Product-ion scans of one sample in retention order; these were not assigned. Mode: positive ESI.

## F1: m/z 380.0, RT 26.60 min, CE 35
ions <- data.frame(mz = c(310.0, 310.9, 311.9, 313.0),
  intensity = c(14, 39, 100, 11))

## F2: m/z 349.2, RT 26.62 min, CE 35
ions <- data.frame(mz = c(123.2, 171.9, 201.3, 224.3, 231.9, 232.6, 243.1, 249.0, 252.5, 261.1, 285.9, 287.3, 291.1, 302.1, 303.1, 304.1, 305.2, 306.2, 307.1, 307.9, 308.5, 309.2, 311.2, 312.8, 314.1, 317.2, 326.8, 330.3, 331.2, 332.1, 334.0, 340.3, 349.2),
  intensity = c(3, 5, 3, 6, 18, 6, 9, 7, 4, 4, 6, 13, 5, 16, 100, 15, 12, 7, 7, 8, 4, 7, 3, 11, 10, 4, 6, 13, 9, 3, 5, 3, 47))

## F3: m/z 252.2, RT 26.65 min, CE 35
ions <- data.frame(mz = c(175.0, 207.0, 208.1, 210.9),
  intensity = c(4, 100, 9, 5))

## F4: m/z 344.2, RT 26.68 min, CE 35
ions <- data.frame(mz = c(327.2, 328.3),
  intensity = c(100, 10))

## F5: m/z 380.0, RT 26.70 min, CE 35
ions <- data.frame(mz = c(310.0, 311.0, 312.0, 313.1),
  intensity = c(16, 40, 100, 13))

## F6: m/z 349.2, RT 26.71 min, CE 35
ions <- data.frame(mz = c(136.1, 169.1, 186.1, 211.0, 229.1, 232.0, 243.3, 248.3, 249.6, 250.9, 274.1, 276.2, 286.9, 289.3, 290.9, 302.2, 303.2, 304.1, 305.4, 307.1, 308.0, 311.2, 313.1, 321.2, 328.2, 330.1, 331.1, 332.2, 333.2, 338.8, 340.9, 349.3),
  intensity = c(12, 7, 4, 7, 3, 20, 5, 3, 3, 5, 3, 6, 4, 6, 5, 13, 100, 22, 14, 13, 10, 11, 15, 5, 3, 6, 6, 3, 4, 4, 4, 15))

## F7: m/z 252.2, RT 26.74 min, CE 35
ions <- data.frame(mz = c(207.1, 208.1, 211.1),
  intensity = c(100, 9, 4))

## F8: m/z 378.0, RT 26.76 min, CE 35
ions <- data.frame(mz = c(308.2, 309.0, 309.9, 310.9),
  intensity = c(6, 13, 100, 12))

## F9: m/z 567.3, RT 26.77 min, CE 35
ions <- data.frame(mz = c(210.8, 229.2, 328.9, 368.4, 390.9, 392.1, 406.5, 477.9, 478.9, 479.7, 527.0, 530.0, 547.7, 548.9, 550.3),
  intensity = c(6, 10, 4, 5, 100, 16, 6, 4, 7, 6, 4, 4, 5, 8, 5))

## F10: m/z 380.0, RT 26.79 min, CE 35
ions <- data.frame(mz = c(310.0, 311.0, 312.0, 313.0),
  intensity = c(15, 43, 100, 13))

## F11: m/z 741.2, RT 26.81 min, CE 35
ions <- data.frame(mz = c(271.1, 272.2, 416.9, 417.9, 579.0, 580.0),
  intensity = c(93, 5, 100, 6, 56, 4))

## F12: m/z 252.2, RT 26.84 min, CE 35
ions <- data.frame(mz = c(175.3, 207.1, 208.2),
  intensity = c(4, 100, 11))

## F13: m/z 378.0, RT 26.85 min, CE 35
ions <- data.frame(mz = c(308.0, 309.3, 310.0, 311.1),
  intensity = c(6, 31, 100, 14))

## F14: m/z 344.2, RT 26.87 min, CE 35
ions <- data.frame(mz = c(255.6, 327.1, 328.3),
  intensity = c(4, 100, 8))

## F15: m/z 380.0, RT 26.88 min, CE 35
ions <- data.frame(mz = c(309.9, 310.9, 311.9, 312.9),
  intensity = c(19, 43, 100, 12))

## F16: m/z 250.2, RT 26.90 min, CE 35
ions <- data.frame(mz = c(100.9, 115.0, 117.0, 173.0, 174.0, 174.9, 231.0),
  intensity = c(5, 28, 10, 100, 11, 7, 4))

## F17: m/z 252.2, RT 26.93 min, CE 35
ions <- data.frame(mz = c(175.1, 207.1, 208.2, 211.0),
  intensity = c(5, 100, 10, 4))

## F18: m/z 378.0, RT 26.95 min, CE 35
ions <- data.frame(mz = c(308.0, 309.1, 309.9, 310.9),
  intensity = c(5, 21, 100, 15))

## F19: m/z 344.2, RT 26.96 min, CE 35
ions <- data.frame(mz = c(120.0, 327.1, 328.2),
  intensity = c(4, 100, 7))

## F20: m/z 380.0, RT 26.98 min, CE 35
ions <- data.frame(mz = c(310.0, 311.0, 312.0, 313.0),
  intensity = c(15, 42, 100, 12))

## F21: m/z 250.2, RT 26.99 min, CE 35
ions <- data.frame(mz = c(101.1, 115.0, 117.1, 173.0, 173.9, 174.9, 230.9),
  intensity = c(6, 30, 11, 100, 11, 9, 6))

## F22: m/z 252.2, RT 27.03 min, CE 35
ions <- data.frame(mz = c(175.2, 207.1, 208.1, 211.2),
  intensity = c(4, 100, 8, 4))

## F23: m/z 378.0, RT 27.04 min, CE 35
ions <- data.frame(mz = c(307.9, 309.0, 309.9, 311.0),
  intensity = c(5, 14, 100, 12))

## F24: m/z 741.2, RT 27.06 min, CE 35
ions <- data.frame(mz = c(271.1, 272.2, 417.0, 418.0, 579.0, 580.0),
  intensity = c(93, 6, 100, 9, 87, 9))

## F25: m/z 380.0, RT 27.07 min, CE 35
ions <- data.frame(mz = c(309.9, 311.0, 312.0, 313.0),
  intensity = c(21, 47, 100, 12))

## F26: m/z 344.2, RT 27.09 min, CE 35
ions <- data.frame(mz = c(327.2, 328.3),
  intensity = c(100, 10))

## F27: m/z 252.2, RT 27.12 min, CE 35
ions <- data.frame(mz = c(174.1, 175.0, 207.1, 208.1, 211.1),
  intensity = c(4, 5, 100, 10, 3))

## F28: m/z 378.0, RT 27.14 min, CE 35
ions <- data.frame(mz = c(308.0, 309.2, 310.0, 310.9),
  intensity = c(6, 20, 100, 13))

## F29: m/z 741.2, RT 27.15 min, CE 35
ions <- data.frame(mz = c(271.1, 272.1, 417.0, 418.0, 579.0, 580.0),
  intensity = c(93, 6, 100, 7, 89, 8))

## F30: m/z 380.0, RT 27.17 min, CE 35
ions <- data.frame(mz = c(310.0, 311.0, 312.0, 313.0),
  intensity = c(21, 42, 100, 12))

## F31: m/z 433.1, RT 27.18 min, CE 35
ions <- data.frame(mz = c(127.1, 128.1, 145.0, 163.0, 270.8, 288.9, 306.9, 387.1, 390.9, 415.2),
  intensity = c(100, 4, 4, 8, 4, 11, 9, 6, 7, 4))

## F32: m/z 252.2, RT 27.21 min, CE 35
ions <- data.frame(mz = c(175.1, 207.1, 208.2, 211.1),
  intensity = c(5, 100, 9, 5))

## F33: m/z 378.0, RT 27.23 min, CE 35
ions <- data.frame(mz = c(308.0, 309.0, 309.9, 310.9),
  intensity = c(5, 15, 100, 12))

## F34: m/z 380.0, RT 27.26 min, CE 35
ions <- data.frame(mz = c(310.0, 311.0, 312.0, 313.0),
  intensity = c(24, 44, 100, 12))

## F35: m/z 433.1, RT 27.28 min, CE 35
ions <- data.frame(mz = c(127.1, 145.0, 162.9, 270.7, 289.0, 307.1, 391.0),
  intensity = c(100, 6, 8, 4, 7, 6, 3))

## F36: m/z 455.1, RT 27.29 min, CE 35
ions <- data.frame(mz = c(185.1, 257.2, 267.1, 311.2, 329.1, 330.1, 353.1, 393.2, 394.1, 395.1, 396.2, 437.1),
  intensity = c(7, 6, 10, 21, 100, 10, 12, 46, 9, 64, 10, 10))

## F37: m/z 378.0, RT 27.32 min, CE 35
ions <- data.frame(mz = c(308.0, 309.0, 309.9, 310.9),
  intensity = c(3, 14, 100, 11))

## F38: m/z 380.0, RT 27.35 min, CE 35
ions <- data.frame(mz = c(310.0, 311.0, 312.0, 313.0),
  intensity = c(13, 40, 100, 13))

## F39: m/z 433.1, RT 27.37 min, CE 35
ions <- data.frame(mz = c(127.0, 128.0, 145.0, 162.9, 271.1, 288.8, 307.0, 387.0, 391.0, 392.0),
  intensity = c(100, 4, 5, 5, 6, 11, 7, 4, 8, 5))

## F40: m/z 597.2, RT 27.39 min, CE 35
ions <- data.frame(mz = c(441.2, 459.0, 477.1, 483.1, 512.9, 525.1, 543.0, 561.0, 578.9),
  intensity = c(6, 100, 19, 10, 6, 47, 19, 92, 22))

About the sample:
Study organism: Lotus japonicus
Acquired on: LTQ-FT (Thermo Fisher Scientific)
Sample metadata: ecotype: B-129; organism: Lotus japonicus; tissue: leaf
Dataset: Metabolic profiling of flavonoids in Lotus japonicus
